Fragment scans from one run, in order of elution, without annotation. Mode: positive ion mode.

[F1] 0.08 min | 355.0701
73.0466 <10>,
91.0568 <100>,
100.8807 <6>,
114.0623 <6>,
114.0725 <22>,
268.9765 <35>,
285.0080 <78>,
286.9890 <24>,
301.0981 <9>,
303.0190 <57>,
304.9951 <6>,
348.6787 <6>,
352.3929 <6>,
355.0685 <87>

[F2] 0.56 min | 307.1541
105.0024 <4>,
185.1352 <4>,
218.9828 <22>,
219.9832 <6>,
242.9489 <9>,
243.9506 <4>,
244.9465 <19>,
258.9625 <4>,
260.9605 <40>,
262.9583 <100>,
278.9712 <26>,
280.9689 <67>,
285.9737 <5>,
303.9844 <6>

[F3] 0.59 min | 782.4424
80.9473 <24>,
196.8645 <25>,
198.8615 <27>,
254.8229 <59>,
256.8199 <100>,
258.8168 <39>,
312.7812 <14>,
314.7783 <34>,
316.7751 <21>,
370.7396 <9>,
372.7367 <30>,
374.7332 <24>,
430.6950 <12>,
432.6913 <14>

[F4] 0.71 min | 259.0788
80.9473 <6>,
82.9443 <4>,
140.9029 <1>,
149.0120 <1>,
167.0227 <1>,
184.9884 <2>,
199.1117 <1>,
202.9274 <2>,
213.1270 <1>,
223.0487 <2>,
240.8861 <1>,
241.1212 <1>,
244.1042 <4>,
259.0775 <100>

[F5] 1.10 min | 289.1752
70.0646 <86>,
72.0801 <4>,
169.1328 <48>,
174.1115 <3>,
192.1221 <34>,
197.1275 <13>,
202.1070 <10>,
229.1208 <3>,
243.0680 <3>,
261.0819 <6>,
271.1054 <4>,
271.1322 <3>,
271.1646 <28>,
289.1766 <100>

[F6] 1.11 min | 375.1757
244.1037 <2>,
245.0893 <1>,
257.1128 <1>,
283.1308 <1>,
301.1386 <1>,
307.1301 <1>,
310.1145 <2>,
311.1256 <1>,
315.1216 <1>,
316.1260 <4>,
331.1486 <14>,
342.1404 <4>,
360.1512 <6>,
375.1744 <100>

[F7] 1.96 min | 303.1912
70.0646 <100>,
86.0959 <13>,
103.0384 <3>,
183.1484 <60>,
188.1274 <8>,
206.1379 <49>,
211.1069 <13>,
211.1435 <10>,
216.1222 <11>,
229.1165 <5>,
285.0873 <5>,
285.1212 <4>,
285.1797 <27>,
303.1946 <82>

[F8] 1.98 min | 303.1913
70.0647 <100>,
86.0959 <12>,
103.0383 <3>,
114.0906 <2>,
183.1486 <69>,
188.1276 <8>,
206.1379 <48>,
211.1072 <9>,
211.1434 <12>,
216.1225 <13>,
257.0916 <3>,
285.0867 <4>,
285.1801 <30>,
303.1940 <90>

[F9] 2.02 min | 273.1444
70.0624 <24>,
70.0663 <44>,
116.0714 <5>,
144.0649 <13>,
176.0911 <100>,
182.1166 <6>,
213.0882 <4>,
213.1225 <9>,
226.1073 <5>,
231.1329 <9>,
241.1165 <4>,
255.0776 <9>,
255.1451 <9>,
273.1428 <29>

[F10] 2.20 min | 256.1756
109.0132 <39>,
156.1013 <80>,
182.0807 <48>,
196.0962 <73>,
196.1328 <78>,
210.1127 <54>,
220.9816 <38>,
224.1270 <42>,
228.0656 <54>,
228.1023 <84>,
238.0706 <100>,
238.1077 <98>,
238.1438 <77>,
238.1780 <45>

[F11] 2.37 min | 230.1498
70.0650 <1>,
124.0757 <1>,
130.0861 <1>,
131.0895 <1>,
156.1017 <1>,
170.1178 <1>,
202.0844 <1>,
202.1229 <1>,
212.0909 <1>,
230.1503 <100>

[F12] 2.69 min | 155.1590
91.0537 <16>,
92.0600 <29>,
93.0662 <2>,
121.0975 <72>,
155.1585 <100>

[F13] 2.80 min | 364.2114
194.1167 <1>,
302.1400 <1>,
304.1195 <1>,
318.0978 <1>,
318.1349 <1>,
320.1885 <1>,
328.1195 <1>,
336.1441 <1>,
346.1312 <3>,
346.1665 <1>,
346.2018 <1>,
347.1217 <1>,
347.1589 <1>,
364.2101 <100>

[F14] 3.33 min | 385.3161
86.8619 <26>,
104.9753 <25>,
144.0986 <26>,
151.0113 <28>,
171.1365 <25>,
172.7909 <29>,
195.9961 <32>,
212.0922 <26>,
251.7538 <27>,
281.7195 <29>,
289.0301 <30>,
340.2592 <100>,
367.1635 <31>

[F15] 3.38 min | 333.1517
333.1509 <100>

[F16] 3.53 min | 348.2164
201.1225 <2>,
250.1803 <1>,
302.1038 <1>,
302.1389 <1>,
330.0962 <1>,
330.1347 <2>,
330.1766 <1>,
330.2063 <1>,
348.2152 <100>

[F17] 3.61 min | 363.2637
271.1285 <1>,
299.1273 <2>,
303.1297 <2>,
317.1049 <1>,
317.1422 <2>,
318.1309 <1>,
327.1253 <1>,
331.1261 <2>,
331.1619 <1>,
345.1002 <2>,
345.1381 <6>,
345.1769 <2>,
346.1272 <1>,
363.2635 <100>

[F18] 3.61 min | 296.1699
232.0963 <24>,
236.0894 <27>,
236.1291 <16>,
246.0761 <17>,
246.1112 <27>,
250.1060 <40>,
250.1411 <24>,
251.1384 <22>,
260.1284 <17>,
264.0853 <41>,
264.1212 <74>,
278.1009 <74>,
278.1367 <100>,
278.1810 <23>

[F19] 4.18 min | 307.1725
185.1358 <100>,
186.1391 <8>,
307.1722 <67>

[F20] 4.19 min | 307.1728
185.1357 <100>,
186.1390 <8>,
307.1721 <78>

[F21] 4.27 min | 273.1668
185.0963 <1>,
199.1110 <2>,
213.0899 <3>,
213.1255 <2>,
227.1047 <3>,
227.1411 <2>,
229.1184 <1>,
231.0987 <1>,
242.1044 <1>,
245.1179 <1>,
245.1307 <1>,
255.1028 <1>,
255.1340 <2>,
273.1682 <100>

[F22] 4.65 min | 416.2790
137.1190 <2>,
138.1268 <4>,
177.1508 <4>,
178.1577 <3>,
188.1431 <3>,
190.1584 <18>,
218.1903 <3>,
259.1322 <3>,
274.2154 <44>,
354.2764 <3>,
370.2705 <4>,
372.2873 <3>,
380.2562 <13>,
398.2675 <100>

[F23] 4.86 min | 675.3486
176.1063 <27>,
177.1102 <4>,
206.1169 <3>,
216.1009 <1>,
234.1116 <3>,
293.1483 <1>,
601.3455 <24>,
602.3486 <11>,
603.3512 <2>,
675.3458 <100>

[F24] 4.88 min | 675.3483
176.1063 <22>,
177.1103 <3>,
206.1164 <3>,
216.1012 <1>,
234.1114 <2>,
601.3456 <23>,
602.3496 <8>,
603.3483 <1>,
675.3456 <100>

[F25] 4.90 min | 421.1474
315.1565 <2>,
329.1378 <3>,
339.1573 <2>,
357.1312 <3>,
357.1695 <3>,
361.1285 <2>,
375.1418 <3>,
377.1208 <3>,
377.1518 <3>,
385.1649 <2>,
389.1239 <2>,
403.1295 <5>,
403.1796 <5>,
421.1433 <100>

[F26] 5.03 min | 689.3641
190.1220 <26>,
191.1265 <3>,
220.1325 <11>,
221.1356 <1>,
230.1169 <1>,
248.1273 <24>,
249.1303 <3>,
307.1643 <3>,
533.2801 <1>,
615.3614 <19>,
616.3647 <8>,
689.3619 <100>

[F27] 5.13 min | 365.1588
241.1210 <5>,
245.1160 <6>,
259.1312 <6>,
273.1093 <5>,
273.1476 <6>,
283.1309 <5>,
287.1256 <8>,
301.1415 <11>,
305.1391 <6>,
319.1532 <11>,
329.1362 <7>,
333.1423 <8>,
347.1474 <16>,
365.1551 <100>

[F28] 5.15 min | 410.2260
354.2414 <5>,
392.2156 <100>,
393.2185 <11>,
410.2249 <14>

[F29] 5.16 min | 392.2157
143.1174 <5>,
354.2416 <3>,
355.2446 <2>,
374.1609 <1>,
392.2154 <100>

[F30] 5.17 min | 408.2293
195.6759 <5>,
408.2277 <100>

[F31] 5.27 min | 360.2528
99.0434 <3>,
286.1475 <1>,
296.1689 <1>,
300.1248 <1>,
300.1608 <1>,
310.0694 <1>,
314.1418 <1>,
314.1768 <1>,
324.1620 <1>,
328.1184 <1>,
342.1342 <2>,
342.1717 <3>,
342.2071 <1>,
360.2515 <100>

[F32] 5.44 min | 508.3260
110.0958 <10>,
416.3108 <2>,
434.3242 <15>,
448.1509 <2>,
462.3163 <2>,
472.3043 <12>,
476.1808 <2>,
490.3141 <83>,
508.3275 <100>

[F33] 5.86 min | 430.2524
252.1583 <1>,
290.1319 <1>,
392.2779 <5>,
393.2810 <2>,
394.2838 <1>,
430.2519 <100>

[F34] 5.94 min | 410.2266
154.0858 <1>,
164.1065 <1>,
208.1325 <1>,
310.1735 <1>,
372.2523 <1>,
410.2262 <100>

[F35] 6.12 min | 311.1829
203.1539 <14>,
233.1160 <5>,
237.1309 <4>,
251.1114 <6>,
251.1456 <6>,
265.1232 <6>,
265.1618 <5>,
269.1172 <5>,
269.1530 <5>,
279.1173 <5>,
283.1324 <6>,
283.1666 <7>,
293.1566 <6>,
311.1843 <100>

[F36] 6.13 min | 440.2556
131.0705 <2>,
154.0864 <2>,
159.1164 <2>,
236.1640 <2>,
256.1114 <3>,
362.1602 <2>,
363.1788 <2>,
372.2551 <2>,
377.1575 <2>,
380.1616 <2>,
404.2391 <3>,
404.2792 <3>,
408.2285 <100>,
422.1663 <3>

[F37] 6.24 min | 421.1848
301.1433 <5>,
315.1592 <6>,
325.1447 <4>,
329.1382 <6>,
343.1548 <8>,
357.1698 <7>,
361.1637 <8>,
377.1552 <5>,
389.1164 <5>,
389.1569 <8>,
389.2018 <4>,
403.1702 <8>,
403.2152 <6>,
421.1811 <100>

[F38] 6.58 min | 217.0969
143.0851 <1>,
147.0800 <1>,
157.1005 <2>,
161.0952 <1>,
171.1160 <2>,
175.0859 <19>,
175.1105 <1>,
189.0900 <2>,
189.1263 <2>,
199.0744 <1>,
199.1111 <1>,
202.0759 <1>,
203.0807 <8>,
217.0995 <100>

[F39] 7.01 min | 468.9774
169.0125 <6>,
174.0668 <13>,
175.0745 <5>,
176.0780 <1>,
186.0152 <2>,
300.9708 <1>,
324.0615 <1>,
326.9504 <1>,
342.0720 <1>,
468.9759 <100>

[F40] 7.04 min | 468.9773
169.0128 <6>,
174.0671 <12>,
175.0748 <5>,
176.0784 <1>,
186.0154 <2>,
300.9712 <1>,
324.0631 <1>,
326.9505 <1>,
342.0726 <1>,
468.9766 <100>

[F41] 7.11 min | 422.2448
93.0693 <2>,
160.1076 <4>,
380.1054 <3>,
390.2182 <100>,
422.2473 <14>

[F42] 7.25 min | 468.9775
169.0124 <5>,
174.0668 <11>,
175.0745 <4>,
186.0152 <2>,
300.9709 <1>,
326.9498 <1>,
327.0487 <1>,
342.0722 <1>,
468.9759 <100>

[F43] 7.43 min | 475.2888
95.0856 <6>,
149.0964 <7>,
151.0758 <7>,
157.1017 <7>,
175.1120 <6>,
191.1083 <6>,
338.0959 <10>,
397.1637 <6>,
431.2041 <7>,
443.1649 <8>,
443.2049 <8>,
447.1886 <6>,
457.2215 <12>,
475.2841 <100>

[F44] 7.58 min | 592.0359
96.0803 <5>,
240.1140 <5>,
258.1247 <24>,
260.1220 <5>,
336.1716 <3>,
354.1378 <7>,
372.1478 <100>,
374.1451 <39>,
411.9788 <3>,
429.9897 <4>,
452.0729 <3>,
454.0705 <7>,
574.0260 <5>,
592.0345 <40>

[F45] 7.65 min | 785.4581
157.9471 <2>,
166.8140 <2>,
170.9480 <3>,
226.8999 <2>,
250.8968 <2>,
283.8060 <2>,
287.2178 <2>,
335.9079 <2>,
707.4137 <7>,
717.7985 <2>,
725.4319 <25>,
726.4243 <4>,
767.4314 <5>,
785.4563 <100>

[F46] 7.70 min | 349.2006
193.0858 <8>,
203.1060 <17>,
221.1164 <25>,
247.0957 <9>,
249.1110 <13>,
257.1530 <12>,
267.1206 <17>,
275.1433 <11>,
276.1712 <10>,
285.1832 <10>,
303.1953 <12>,
313.1787 <10>,
331.1890 <19>,
349.2014 <100>

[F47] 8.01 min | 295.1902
161.0954 <6>,
175.1111 <6>,
179.1057 <12>,
193.1219 <7>,
203.1054 <7>,
221.1159 <20>,
235.1317 <7>,
239.1264 <47>,
253.1211 <6>,
263.1631 <6>,
267.1358 <7>,
267.1751 <6>,
277.1792 <32>,
295.1914 <100>

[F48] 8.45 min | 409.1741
109.1000 <4>,
121.0999 <3>,
137.0950 <3>,
143.0302 <4>,
145.1000 <3>,
173.0945 <3>,
229.1214 <4>,
279.1349 <3>,
299.1622 <4>,
349.1744 <4>,
363.1905 <3>,
373.1584 <7>,
373.1960 <4>,
409.1685 <100>

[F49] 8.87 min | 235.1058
111.0531 <22>,
151.0385 <54>,
152.0417 <3>,
235.1054 <100>

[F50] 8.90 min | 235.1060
111.0531 <17>,
151.0384 <46>,
152.0417 <1>,
235.1053 <100>

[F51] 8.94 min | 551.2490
86.0959 <26>,
87.0994 <4>,
124.9993 <5>,
131.1168 <4>,
163.0147 <9>,
184.0724 <5>,
230.9922 <8>,
249.0033 <10>,
325.2334 <100>,
341.0505 <5>,
403.3674 <8>,
471.4284 <19>,
492.2569 <8>,
551.2521 <16>

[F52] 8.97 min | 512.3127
97.0643 <3>,
100.1117 <5>,
184.0727 <3>,
200.1276 <5>,
254.1142 <5>,
373.2726 <13>,
476.2699 <7>,
476.3348 <100>,
512.3127 <83>

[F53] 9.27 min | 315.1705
114.9608 <4>,
115.9671 <2>,
153.1018 <4>,
154.1080 <51>,
155.1116 <3>,
170.0851 <92>,
171.0886 <6>,
181.0860 <2>,
186.1643 <4>,
315.1700 <100>

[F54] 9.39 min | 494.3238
63.0132 <6>,
69.9156 <6>,
79.9541 <6>,
81.8998 <6>,
103.9362 <6>,
106.0165 <6>,
170.9387 <7>,
240.1354 <7>,
303.2077 <10>,
329.0693 <8>,
458.3455 <100>,
464.9544 <7>,
489.3456 <6>,
494.3221 <94>

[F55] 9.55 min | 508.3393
104.1033 <11>,
104.1105 <7>,
132.0979 <6>,
160.0926 <3>,
317.2220 <3>,
472.3611 <100>,
508.3382 <90>

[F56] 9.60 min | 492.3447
97.0642 <2>,
100.1114 <2>,
200.1273 <3>,
254.1145 <4>,
353.3036 <12>,
456.3665 <91>,
457.3694 <4>,
492.3430 <100>

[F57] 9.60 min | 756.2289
132.0975 <5>,
160.0920 <10>,
184.0684 <5>,
232.1533 <9>,
266.1150 <8>,
290.1584 <18>,
418.1954 <6>,
458.2280 <5>,
556.3601 <100>,
557.3641 <11>,
558.3777 <19>,
592.3372 <93>,
593.3372 <9>,
594.3527 <21>

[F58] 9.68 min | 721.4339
104.1059 <3>,
184.0724 <9>,
211.0929 <19>,
218.0999 <4>,
267.1173 <4>,
285.1292 <13>,
285.2395 <6>,
325.2320 <4>,
477.3132 <4>,
495.3265 <100>,
537.8779 <2>,
721.4326 <65>

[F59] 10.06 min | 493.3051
457.3265 <100>,
458.3271 <3>,
493.3015 <33>

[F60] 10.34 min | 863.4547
52.9516 <6>,
64.9614 <7>,
69.8905 <6>,
97.0143 <6>,
181.0000 <7>,
184.0734 <11>,
224.7529 <6>,
256.8411 <7>,
267.3210 <6>,
312.1273 <7>,
418.3921 <7>,
438.4558 <6>,
563.9435 <6>,
863.4489 <100>

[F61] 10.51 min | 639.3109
149.0942 <35>,
173.1306 <35>,
174.2185 <49>,
184.0712 <54>,
214.9538 <36>,
333.1630 <71>,
341.9136 <37>,
347.1825 <41>,
444.2527 <37>,
493.2504 <40>,
527.1761 <65>,
563.3226 <34>,
564.7883 <38>,
583.2405 <100>

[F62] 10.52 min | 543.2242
471.2694 <65>,
507.2453 <100>,
543.2188 <14>

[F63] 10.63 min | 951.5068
100.0290 <4>,
168.8387 <5>,
301.1348 <5>,
306.9558 <4>,
347.0939 <18>,
349.2514 <5>,
385.3871 <5>,
405.1340 <60>,
515.2600 <56>,
612.1740 <5>,
657.8412 <6>,
677.3103 <100>,
789.4370 <13>,
951.5042 <69>

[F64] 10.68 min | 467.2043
198.9637 <35>,
242.9533 <27>,
311.0883 <49>,
355.0779 <94>,
467.2024 <100>

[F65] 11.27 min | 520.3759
89.0588 <4>,
133.0844 <8>,
133.1000 <4>,
186.1372 <4>,
245.1735 <4>,
357.3110 <8>,
367.2961 <6>,
375.3234 <12>,
385.3076 <30>,
403.3186 <100>,
411.2974 <9>,
417.3321 <5>,
435.3392 <4>,
439.2950 <31>

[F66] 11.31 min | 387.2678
50.9941 <3>,
97.9867 <3>,
102.8689 <3>,
103.1091 <3>,
127.1226 <3>,
149.1311 <4>,
179.0846 <5>,
194.1075 <3>,
221.0941 <3>,
275.1423 <3>,
289.1566 <7>,
303.2571 <3>,
371.2325 <9>,
387.2669 <100>

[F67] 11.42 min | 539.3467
249.1445 <1>,
503.3681 <15>,
504.3718 <4>,
539.3443 <100>

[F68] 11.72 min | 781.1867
82.9150 <4>,
114.0175 <3>,
116.0905 <3>,
184.0726 <4>,
288.8273 <6>,
325.6625 <3>,
394.8347 <3>,
407.2095 <4>,
437.2273 <4>,
610.3574 <4>,
647.9371 <4>,
703.6324 <4>,
749.7264 <3>,
781.1830 <100>

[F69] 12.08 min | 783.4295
270.9847 <11>,
273.1788 <9>,
288.9955 <2>,
329.0262 <5>,
555.2181 <100>,
556.2213 <21>,
783.4254 <48>

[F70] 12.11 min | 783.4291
270.9844 <10>,
273.1788 <9>,
288.9954 <3>,
329.0262 <5>,
555.2179 <100>,
556.2212 <22>,
783.4251 <48>

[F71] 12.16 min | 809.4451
198.9740 <3>,
215.2514 <2>,
227.0419 <2>,
270.9852 <19>,
273.1774 <6>,
299.1942 <10>,
329.0272 <11>,
555.2178 <100>,
581.2340 <57>,
758.3979 <2>,
809.4398 <79>

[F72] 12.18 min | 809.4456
270.9843 <16>,
273.1786 <8>,
288.9954 <4>,
299.1946 <8>,
329.0264 <10>,
555.2184 <100>,
556.2172 <3>,
581.2338 <49>,
582.2327 <3>,
809.4416 <75>

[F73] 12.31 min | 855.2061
240.2529 <4>,
276.1288 <4>,
279.0624 <4>,
297.1826 <12>,
355.2234 <10>,
371.2151 <16>,
474.7573 <4>,
512.8945 <4>,
614.4539 <4>,
629.4159 <29>,
681.0768 <4>,
688.5313 <4>,
831.7758 <4>,
855.2016 <100>

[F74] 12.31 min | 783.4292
270.9849 <12>,
273.1791 <10>,
288.9958 <2>,
329.0266 <6>,
555.2186 <100>,
556.2220 <20>,
783.4255 <35>

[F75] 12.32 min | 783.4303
270.9848 <11>,
273.1789 <9>,
288.9948 <2>,
329.0259 <5>,
555.2182 <100>,
556.2214 <21>,
783.4256 <48>

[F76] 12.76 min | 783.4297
270.9848 <10>,
273.1783 <8>,
285.2420 <3>,
286.2456 <2>,
329.0287 <3>,
555.2183 <100>,
710.5912 <2>,
783.4260 <56>

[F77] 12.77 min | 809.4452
84.0631 <3>,
87.0193 <4>,
103.9971 <3>,
133.8474 <4>,
228.9960 <4>,
270.9846 <19>,
273.1786 <8>,
299.1937 <11>,
329.0252 <7>,
555.2194 <100>,
581.2346 <78>,
583.1721 <4>,
809.4429 <79>

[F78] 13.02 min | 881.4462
198.9752 <3>,
270.9844 <24>,
288.9944 <5>,
321.1789 <14>,
323.1944 <15>,
329.0260 <12>,
416.9215 <3>,
603.2184 <100>,
604.2159 <3>,
605.2334 <63>,
606.2332 <3>,
802.4276 <2>,
864.7272 <3>,
881.4411 <66>

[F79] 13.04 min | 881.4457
270.9847 <28>,
288.9937 <6>,
321.1779 <17>,
323.1948 <15>,
329.0260 <15>,
501.2797 <3>,
503.2980 <2>,
603.2180 <100>,
604.2177 <4>,
605.2345 <69>,
606.2265 <4>,
881.4403 <59>

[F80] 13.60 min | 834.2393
91.0566 <22>,
167.0547 <50>,
225.0419 <26>,
239.0940 <72>,
240.0946 <20>,
299.0603 <100>,
300.0607 <34>,
301.0575 <43>,
355.0684 <72>,
356.0683 <42>,
357.0660 <52>,
359.0273 <37>,
360.0255 <19>,
361.0261 <21>

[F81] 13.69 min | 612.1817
91.0568 <38>,
167.0546 <29>,
239.0938 <55>,
240.0950 <16>,
241.0911 <27>,
285.0082 <21>,
287.0087 <17>,
299.0603 <38>,
301.0575 <30>,
355.0684 <60>,
356.0690 <32>,
357.0663 <100>,
375.0769 <18>,
420.9911 <20>

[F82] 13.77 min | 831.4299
270.9849 <20>,
273.1799 <9>,
288.9958 <3>,
307.2250 <2>,
321.1786 <10>,
329.0266 <11>,
555.2185 <100>,
556.2144 <4>,
603.2183 <59>,
604.2195 <3>,
831.4258 <79>

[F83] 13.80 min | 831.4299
83.0828 <2>,
109.1193 <2>,
198.9754 <2>,
212.0655 <2>,
270.9855 <19>,
273.1792 <9>,
288.9954 <5>,
321.1779 <10>,
329.0249 <9>,
360.3393 <3>,
555.2183 <100>,
603.2181 <65>,
800.7217 <3>,
831.4251 <87>

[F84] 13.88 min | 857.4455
60.0434 <2>,
60.9524 <2>,
241.1594 <2>,
270.9843 <14>,
273.1794 <4>,
329.0240 <9>,
347.1956 <9>,
350.3375 <2>,
388.1817 <4>,
555.2179 <100>,
603.2168 <4>,
629.2348 <21>,
704.5486 <3>,
857.4410 <37>

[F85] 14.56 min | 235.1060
111.0530 <14>,
151.0383 <49>,
161.0951 <3>,
175.0746 <3>,
175.1111 <3>,
179.1061 <4>,
189.0902 <3>,
189.1270 <3>,
193.0854 <3>,
207.0533 <2>,
207.1007 <3>,
217.0848 <4>,
217.1203 <6>,
235.1051 <100>

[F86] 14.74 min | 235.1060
111.0530 <18>,
151.0383 <48>,
161.0950 <3>,
175.0739 <5>,
175.1109 <3>,
179.1053 <4>,
188.9601 <2>,
189.1266 <3>,
193.0847 <4>,
193.1211 <2>,
207.0532 <3>,
217.0844 <3>,
217.1212 <5>,
235.1049 <100>

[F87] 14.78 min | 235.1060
111.0531 <17>,
151.0383 <48>,
151.0742 <2>,
175.0742 <4>,
175.1112 <6>,
188.9600 <2>,
189.0897 <3>,
189.1267 <3>,
193.0853 <3>,
207.0522 <5>,
211.9272 <2>,
217.0843 <4>,
217.1209 <6>,
235.1048 <100>

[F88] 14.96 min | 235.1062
111.0529 <17>,
151.0383 <44>,
161.0957 <3>,
175.0747 <5>,
175.1116 <3>,
179.1056 <3>,
189.0904 <4>,
189.1273 <3>,
207.0534 <3>,
207.1370 <3>,
217.0849 <4>,
217.1213 <5>,
217.1576 <2>,
235.1054 <100>

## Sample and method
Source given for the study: environmental samples
Mass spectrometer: LTQ Orbitrap Elite
Method: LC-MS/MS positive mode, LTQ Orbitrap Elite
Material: seawater or river water
Latitude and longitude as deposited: 32.58 N, 117.14 W
Setting: pier ocean water
Site: Imperial Beach
Extract: PPL solid-phase extraction
Data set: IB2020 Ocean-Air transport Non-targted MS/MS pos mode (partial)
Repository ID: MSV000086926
